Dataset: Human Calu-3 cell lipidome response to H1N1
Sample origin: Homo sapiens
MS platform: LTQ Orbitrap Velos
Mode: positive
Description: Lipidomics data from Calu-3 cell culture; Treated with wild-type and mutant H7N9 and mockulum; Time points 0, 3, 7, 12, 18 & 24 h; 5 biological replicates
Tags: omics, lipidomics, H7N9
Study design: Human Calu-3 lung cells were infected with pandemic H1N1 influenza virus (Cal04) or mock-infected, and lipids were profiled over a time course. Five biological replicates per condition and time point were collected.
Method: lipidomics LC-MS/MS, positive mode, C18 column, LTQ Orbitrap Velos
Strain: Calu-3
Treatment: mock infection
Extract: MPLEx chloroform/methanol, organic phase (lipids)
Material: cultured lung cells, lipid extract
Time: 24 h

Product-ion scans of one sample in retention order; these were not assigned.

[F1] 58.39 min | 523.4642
strong (>30%): 95.0843 109.0997
medium (5-30%): 97.0999 111.1152 123.1151 137.1304 523.4649
weak (<5%): 151.1464 184.0700 211.2020 239.2341

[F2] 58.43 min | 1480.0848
strong (>30%): 728.5670 729.6732 734.7345 746.6742 752.5823 753.6174
medium (5-30%): 390.2904 392.3292 393.2519 720.7852 735.7273 747.7057 760.6881 1001.9041

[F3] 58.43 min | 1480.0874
strong (>30%): 728.5488 746.6150 752.5837
medium (5-30%): 361.2867 390.2585 392.2659 611.6917 720.6038 734.6205 747.7260 748.6334 760.6997 978.8738 1000.7690

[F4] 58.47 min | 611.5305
strong (>30%): 95.0843 307.2950 611.5266
medium (5-30%): 91.0530 93.0686 97.0634 97.0999 105.0686 107.0842 109.0996 121.0994 133.0993 135.1147 285.2172

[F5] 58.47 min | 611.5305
strong (>30%): 307.2192
medium (5-30%): 203.1015 267.2943 269.2673 271.1598 285.2543 305.2679 325.3024 356.1776 357.3206 453.5034 519.6250 537.5460 593.5005

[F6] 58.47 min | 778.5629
strong (>30%): 390.2584 392.3103 637.6041
medium (5-30%): 361.3217 364.2808 387.3422 389.3175 415.3765 418.3444 760.7208
weak (<5%): 386.2993 393.4616 394.2592

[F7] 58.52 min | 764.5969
strong (>30%): 184.0510 185.1410
medium (5-30%): 185.9862 264.2639 468.2623 476.6808 479.3538 526.4382 641.7842 721.5444 751.4071

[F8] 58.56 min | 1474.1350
strong (>30%): 746.6150 772.7045
medium (5-30%): 563.7670 581.4661 589.7554 603.8538 629.5347 722.8953 745.7260 752.7092 753.6199 770.5835 771.7086 994.9026

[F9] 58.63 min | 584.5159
strong (>30%): 285.2383 313.2686 339.2841
medium (5-30%): 95.0845 109.0999 155.1997 211.2021 223.7865 265.2494 311.2528 360.2401 393.8585 535.8503 549.4795

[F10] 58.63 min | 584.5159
strong (>30%): 264.2809
medium (5-30%): 384.8898

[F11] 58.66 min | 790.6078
strong (>30%): 183.9891
medium (5-30%): 185.0603 186.0663 747.5447
weak (<5%): 605.6522

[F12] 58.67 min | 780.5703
strong (>30%): 600.5837 618.7388 721.5607
medium (5-30%): 262.2372 356.3929 393.1909 394.4399 420.3813 588.6379 597.3903 602.6752 639.7824 737.5481 762.6674

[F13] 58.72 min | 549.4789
strong (>30%): 95.0843 97.1000 109.0998 121.0995 123.1152 135.1149 549.4797
medium (5-30%): 93.0687 107.0841 111.1154 137.1305 149.1303 237.2177 265.2489

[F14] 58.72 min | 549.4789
strong (>30%): 137.0333 237.2922 475.5162
medium (5-30%): 135.1619 219.0501 265.0878 427.2787 533.2901

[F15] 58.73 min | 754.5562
strong (>30%): 361.2690 362.2720 363.2749 365.2997 393.2902
medium (5-30%): 95.0844 119.0839 129.0529 203.1766 204.1796 294.3116 295.3144 392.2862 394.2920

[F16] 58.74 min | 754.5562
strong (>30%): 362.2708 392.2765 393.3023 394.2693 736.5725
medium (5-30%): 361.2606 363.2598 365.2851 390.2815 613.5769 695.5867 735.5848
weak (<5%): 295.3459

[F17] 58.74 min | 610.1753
strong (>30%): 221.0811 355.0650
medium (5-30%): 149.0427 239.0914 281.0471 285.0057 299.0574 400.9788 415.0310 418.9892
weak (<5%): 167.0530 225.0394 266.9953 344.9716

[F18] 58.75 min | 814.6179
strong (>30%): 184.0759
medium (5-30%): 504.4961 629.7383 662.4674 691.6069 754.7551 773.5515
weak (<5%): 185.1409 472.0097 489.5360 503.2453 699.7980 796.7662

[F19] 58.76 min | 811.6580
strong (>30%): 752.6409
medium (5-30%): 184.0648 628.6727 751.7599 753.6364
weak (<5%): 489.3440 793.6454

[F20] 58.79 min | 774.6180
strong (>30%): 184.0472 731.5439
medium (5-30%): 185.0269 186.0157 633.6023
weak (<5%): 414.3772 651.7046

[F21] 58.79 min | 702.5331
strong (>30%): 364.2526
medium (5-30%): 339.3106 390.2960 392.3003 684.5752
weak (<5%): 364.8686

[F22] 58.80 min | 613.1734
strong (>30%): 149.0427 221.0811 285.0057 286.0062 287.0031 355.0653 356.0661 357.0633 358.0633
medium (5-30%): 222.0817 223.0773 288.0031 301.0553 403.9763

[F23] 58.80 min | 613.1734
strong (>30%): 355.0726 356.0813 357.0558 358.0624
medium (5-30%): 373.0821 374.1342 580.1660 596.0581
weak (<5%): 221.0522 222.1214 281.0799 282.0911 283.0398 372.0755

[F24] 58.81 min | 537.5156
strong (>30%): 95.0843 97.0999 109.0997 123.1152 239.2327 282.2749 297.2743 537.5181
medium (5-30%): 111.1149 149.0430 257.2434 281.0446 299.3023 300.0578

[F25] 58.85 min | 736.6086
strong (>30%): 184.0707
medium (5-30%): 185.0742 186.0749 294.3116 295.3149
weak (<5%): 124.9981 146.9798

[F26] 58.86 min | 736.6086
strong (>30%): 590.6309 612.6393
medium (5-30%): 589.5630 591.7372 611.7437
weak (<5%): 606.7025

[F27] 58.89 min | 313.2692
strong (>30%): 313.2694
medium (5-30%): 95.0844 97.1000 109.0998 123.1153 239.2336 257.2439
weak (<5%): 103.0740 111.1155 117.0893 125.1309 137.1306 151.1462 221.2235

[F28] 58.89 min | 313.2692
strong (>30%): 239.1527 257.2358
medium (5-30%): 71.0749 83.1119 95.0845 97.1160 109.0984 111.1314 123.1273 125.1286 137.0758 221.2682
weak (<5%): 139.1602 165.1604

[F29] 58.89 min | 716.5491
strong (>30%): 339.2846
medium (5-30%): 184.0707 378.2717
weak (<5%): 265.2489 280.2961 327.2849

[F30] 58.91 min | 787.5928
strong (>30%): 184.0352
medium (5-30%): 185.0447 198.1905 504.3233 525.5034 663.6737
weak (<5%): 323.1958

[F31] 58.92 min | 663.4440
strong (>30%): 495.2589 551.3201
medium (5-30%): 439.1969 607.3817

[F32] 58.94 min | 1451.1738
strong (>30%): 746.7732
medium (5-30%): 281.9701 579.5033 704.7017 719.7120 720.6360 732.7563 745.2849 748.7751 760.0334 826.4792 868.4182 890.3835 1279.8687

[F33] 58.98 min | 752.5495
strong (>30%): 392.2940
medium (5-30%): 361.2909 734.6063
weak (<5%): 364.2847 392.9115 611.5414

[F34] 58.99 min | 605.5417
strong (>30%): 95.0844 109.0998 605.5419
medium (5-30%): 97.1000 111.1154 121.0996 123.1152 135.1150 137.1306 149.1303 151.1460 247.2385 265.2490 267.2646

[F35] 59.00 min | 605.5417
strong (>30%): 265.2657 267.2608
medium (5-30%): 135.1011 137.0701 149.0980 151.0829 165.1367 247.2297 249.2287 266.1985 293.2827 321.3086 531.5652
weak (<5%): 549.6573

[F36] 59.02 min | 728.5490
strong (>30%): 337.2690
medium (5-30%): 95.0843 294.3114 339.2843 365.2998 392.2868
weak (<5%): 97.0999 109.0997 121.0995 123.1152 135.1150 263.2330 364.2567 390.2718

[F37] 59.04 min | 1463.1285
strong (>30%): 482.4407 605.5500 606.7454 690.5808 716.6606 717.6647 719.6731 744.5405 746.6652 748.4308 758.7108 982.9628 983.9894
medium (5-30%): 773.6801

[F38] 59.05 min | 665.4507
strong (>30%): 496.2621 497.2651 553.3262
medium (5-30%): 440.2008 441.2032 495.2608 552.3227 609.3858
weak (<5%): 295.8362 331.1784 439.1957 608.3900 650.9136 665.4437

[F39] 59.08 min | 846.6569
strong (>30%): 705.7369 787.6011
medium (5-30%): 184.0913 465.3522 478.4746 534.6147 564.3030 605.7198 661.8385 786.5118 788.6271 791.1179 828.5651
weak (<5%): 493.2040

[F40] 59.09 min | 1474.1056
strong (>30%): 605.6278 606.5768 607.7225 704.6937 718.7266 729.7405 730.6824 732.6627 744.8021 746.6442 747.5824
medium (5-30%): 365.3243 712.9786 772.7990

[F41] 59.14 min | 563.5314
strong (>30%): 289.2344 307.2762
medium (5-30%): 121.1285 123.0760 135.0503 151.1573 163.1455 165.0742 191.1674 205.1810 247.2327 263.1446 281.0881 297.2481

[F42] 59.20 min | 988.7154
strong (>30%): 665.8218 969.7316
medium (5-30%): 377.0563

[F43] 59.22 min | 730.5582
strong (>30%): 184.0705 338.2726
medium (5-30%): 337.2686 339.2769 340.2866 341.2919 365.2991 366.3038 367.3068 393.2885 589.5466
weak (<5%): 95.0844 392.2833 605.5269

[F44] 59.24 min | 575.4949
strong (>30%): 95.0843 97.1000 109.0998 121.0995 123.1152 135.1149 149.1303 575.4949
medium (5-30%): 93.0686 107.0841 111.1153 137.1306 237.2178 265.2487

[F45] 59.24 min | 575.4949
strong (>30%): 237.2300 247.1855 265.2219 339.3363 501.5203
medium (5-30%): 123.1021 137.1546 219.2048 266.2843 293.2657 311.2047 321.3566 483.5053 519.5891

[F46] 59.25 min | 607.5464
strong (>30%): 265.2054 266.2095 267.2268 268.2189
medium (5-30%): 247.1992 248.2169 249.2272 269.2223 321.2679 322.3182 323.3490 532.6254 533.6606 551.6164

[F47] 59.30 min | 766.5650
strong (>30%): 264.2290 586.7360
medium (5-30%): 345.1499 501.2737 502.3467 574.8587 585.8872 604.6703 643.1660 667.8734 703.2496 723.5822 748.6359 764.3704

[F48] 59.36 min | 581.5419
strong (>30%): 339.3860 525.1622
medium (5-30%): 168.9979 313.3432 469.3477 526.1757 563.6700
weak (<5%): 270.0421 518.2943

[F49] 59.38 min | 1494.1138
strong (>30%): 605.6201 606.6023 607.6157 746.6338 747.6620 748.6167
medium (5-30%): 720.5980 721.7241 760.7242 772.6898 773.7103
weak (<5%): 722.6252 734.7247 1434.2511

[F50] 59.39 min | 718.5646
strong (>30%): 184.1269
medium (5-30%): 401.4649 407.4698 675.6421 700.6815

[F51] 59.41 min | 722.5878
strong (>30%): 184.0513 598.7228 599.4457 609.5487 660.6652 678.6382
medium (5-30%): 185.1479 353.1854 401.3193 402.2165 422.4629 597.7311 624.4248 677.5768

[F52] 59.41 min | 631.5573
strong (>30%): 95.0844 109.0999 121.0996 135.1151 631.5573
medium (5-30%): 93.0688 97.1000 107.0842 111.1155 123.1153 149.1305 247.2387 265.2494 293.2799

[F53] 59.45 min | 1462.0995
strong (>30%): 605.5991 716.5698 718.6936 746.7522
medium (5-30%): 550.7299 731.0383 744.8246 758.7140 768.5278 941.7350 1205.9078 1285.5686
weak (<5%): 703.4624

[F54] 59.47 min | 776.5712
strong (>30%): 733.6301
medium (5-30%): 184.1277 186.0671 412.4803 652.7343 734.5518 758.6456
weak (<5%): 156.9425 368.6939 392.4505 396.0186 493.0309

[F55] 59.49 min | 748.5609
strong (>30%): 184.0215 607.6246
medium (5-30%): 185.0446 186.0473 606.7394
weak (<5%): 605.7792

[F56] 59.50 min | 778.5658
strong (>30%): 387.2839
medium (5-30%): 95.0841 105.0683 107.0841 119.0839 121.0996 133.0991 146.9794 184.0705 294.3113 392.2867
weak (<5%): 93.0686 131.0831 389.3003

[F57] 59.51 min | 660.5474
strong (>30%): 245.0858 247.2488 342.0910 375.3926 377.2987 636.9262 642.7135
medium (5-30%): 207.1889 237.1396 248.1755 251.2411 263.2214 304.2299 651.4468

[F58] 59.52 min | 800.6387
strong (>30%): 184.0085
medium (5-30%): 185.0605 489.2958 490.2988 504.2683 509.5318 544.4403 677.2743 757.6085 791.7106
weak (<5%): 476.2666 503.2649 702.8617 722.4586

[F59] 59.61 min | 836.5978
strong (>30%): 146.9796 184.0705 631.5564 653.5376
medium (5-30%): 467.2464 777.5287 836.6009
weak (<5%): 265.2489 293.2794

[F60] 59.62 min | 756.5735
strong (>30%): 146.9795 184.0704 364.2874
medium (5-30%): 95.0843 109.0997 363.2842 365.2906 366.3026 392.3183 393.3204 551.5331 697.5030
weak (<5%): 295.3145 391.3130

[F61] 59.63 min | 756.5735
strong (>30%): 489.2508 659.5637 697.5250
medium (5-30%): 183.8992 349.3244 427.0762 492.1311 517.1842 600.0203 611.5240 637.6331 698.6687 737.4573 739.8862

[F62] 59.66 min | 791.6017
strong (>30%): 184.0705 185.0741
medium (5-30%): 186.0747
weak (<5%): 124.9981 187.0785

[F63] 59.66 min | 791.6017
strong (>30%): 184.0386 185.0930
medium (5-30%): 186.0635 187.0320 507.2804 606.6438 611.5518 650.7731
weak (<5%): 265.2943 483.5093 612.6101 630.7333 707.6897 748.5232

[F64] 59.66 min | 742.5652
strong (>30%): 184.0707 339.2847 353.3004
medium (5-30%): 337.2696 365.3002 367.3157 390.2717 404.2867 537.5160 601.5071 683.4886 742.5619
weak (<5%): 146.9797 325.2693

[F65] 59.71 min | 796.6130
strong (>30%): 183.9950
medium (5-30%): 655.5944 737.5682
weak (<5%): 528.4896

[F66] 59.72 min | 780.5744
strong (>30%): 146.9796 184.0702 721.5041
medium (5-30%): 93.0687 95.0844 121.0994 135.1143 293.2784 294.3122 295.3149 387.2862 388.2869 389.2907 391.3148

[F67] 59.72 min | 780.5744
strong (>30%): 721.6626
medium (5-30%): 635.4612 752.3059 757.8103
weak (<5%): 663.2711

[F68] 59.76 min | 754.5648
strong (>30%): 363.2843 391.3152
medium (5-30%): 93.0687 95.0843 107.0841 109.0997 121.0995 294.3116 364.2560 392.2869
weak (<5%): 133.0994 135.1149 266.2802 365.3003

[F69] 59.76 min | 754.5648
strong (>30%): 184.0277 363.2702 392.2517 407.3711 486.4575 656.6624 658.1173 695.4795 735.6031 736.5903
medium (5-30%): 438.2828 512.0482

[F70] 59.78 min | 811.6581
strong (>30%): 184.1628 753.6323
medium (5-30%): 516.5772 529.4763 628.7090 629.7210 658.0074 783.4293
weak (<5%): 208.0436 500.3257 605.7955 689.4739 725.5662 799.5082

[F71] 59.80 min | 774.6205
strong (>30%): 184.0174
medium (5-30%): 184.9827 186.0630 633.6648 731.5580

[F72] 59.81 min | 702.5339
strong (>30%): 364.2682
medium (5-30%): 339.3108 684.5963
weak (<5%): 390.2675 392.3310

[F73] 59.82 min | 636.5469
strong (>30%): 339.3244 601.5465 619.5671
medium (5-30%): 283.2722 309.3806 337.2575 618.7658
weak (<5%): 263.2413 307.3363 447.3749 481.4792 545.5086

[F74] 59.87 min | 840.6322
strong (>30%): 184.0663
medium (5-30%): 329.2144 393.0798 516.2731 536.3112 550.6443 655.9014 717.5198 781.7957 796.9205 798.5157 822.7050 840.6243
weak (<5%): 530.3435

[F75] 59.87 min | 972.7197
strong (>30%): 184.0706 262.2489 263.2526 264.2669
medium (5-30%): 109.0999 250.2496 251.2520 265.2684 280.2610 283.0152 629.5971 630.5961 632.6069 648.6212

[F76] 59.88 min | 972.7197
strong (>30%): 629.6005 630.6290 647.7837 648.6345 810.7450
medium (5-30%): 616.7319 618.7029 628.6951 631.6401 646.9915 789.5646 792.7446 809.6562 954.5344

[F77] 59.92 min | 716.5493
strong (>30%): 325.2692 339.2844
medium (5-30%): 184.0705 280.2959 353.3002 378.2712 392.2867
weak (<5%): 95.0844 97.0999 109.0997 121.0995 135.1148 265.2484 364.2558

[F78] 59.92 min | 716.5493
strong (>30%): 378.2703 392.3198
medium (5-30%): 325.2771 339.2939 364.2850 698.5997
weak (<5%): 184.0664 353.3249

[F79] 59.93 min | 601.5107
strong (>30%): 95.0844 601.5106
medium (5-30%): 93.0687 97.1000 107.0842 109.0998 121.0996 123.1153 135.1150 137.1306 149.1304 263.2334 527.4744 545.4852

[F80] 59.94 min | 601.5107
strong (>30%): 265.1885 319.2333 339.3624 527.5056 545.5085 583.5995
medium (5-30%): 163.1211 245.1858 247.2590 263.2851 337.3113 489.4602 503.4880 509.4823

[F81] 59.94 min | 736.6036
strong (>30%): 184.0708
medium (5-30%): 124.9982 185.0743 186.0750 266.2806 294.3117
weak (<5%): 146.9797

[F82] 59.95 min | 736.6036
strong (>30%): 294.2840 590.5891 612.5995
medium (5-30%): 184.0237 266.2582 292.3507 295.1888 448.7271 589.5569 591.5792 611.6491 693.6610
weak (<5%): 185.0857 582.6070

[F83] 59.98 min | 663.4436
strong (>30%): 607.5541
medium (5-30%): 311.3764 551.3162
weak (<5%): 165.0957 309.2435 378.3155 465.5023 552.0491 565.4626 570.6349

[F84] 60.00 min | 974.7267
strong (>30%): 620.4827 629.9991 630.7793 631.7893 635.4651 644.9047 650.6033 787.5988 812.7883 898.7283 919.7415 940.7489 956.2695 959.4015

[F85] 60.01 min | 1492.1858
strong (>30%): 746.6666 772.6537
medium (5-30%): 719.6975 720.6875 734.7201 744.7076 745.7007 747.6221 758.5339 760.6620 773.7131 786.5428 929.7518 1433.2650

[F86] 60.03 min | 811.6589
strong (>30%): 752.6676
medium (5-30%): 184.0596 627.5691 628.6013 631.7632 751.7056
weak (<5%): 647.7554 768.5997

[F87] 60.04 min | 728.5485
strong (>30%): 337.2692 339.2845
medium (5-30%): 95.0843 109.0998 121.0995 123.1152 129.0529 135.1149 292.2957 294.3116 365.3001 390.2716 392.2871
weak (<5%): 97.1000

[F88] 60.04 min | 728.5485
strong (>30%): 669.3960 670.3864
medium (5-30%): 461.2398
weak (<5%): 401.4879

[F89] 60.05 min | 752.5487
strong (>30%): 627.6709 628.6068 708.6501 752.5496
medium (5-30%): 361.4337 439.4160 453.3425 464.1537 606.5514 610.5980 669.5922 707.7615 709.7097 733.6885

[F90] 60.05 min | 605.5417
strong (>30%): 265.2332 267.2157 341.2345
medium (5-30%): 135.1121 247.1746 264.2420 266.3091 321.3362 531.6335 587.7090
weak (<5%): 149.1481 165.1687 323.3450 549.6791

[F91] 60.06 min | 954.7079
strong (>30%): 264.2651
medium (5-30%): 252.2654 265.2687 282.2753
weak (<5%): 614.6147
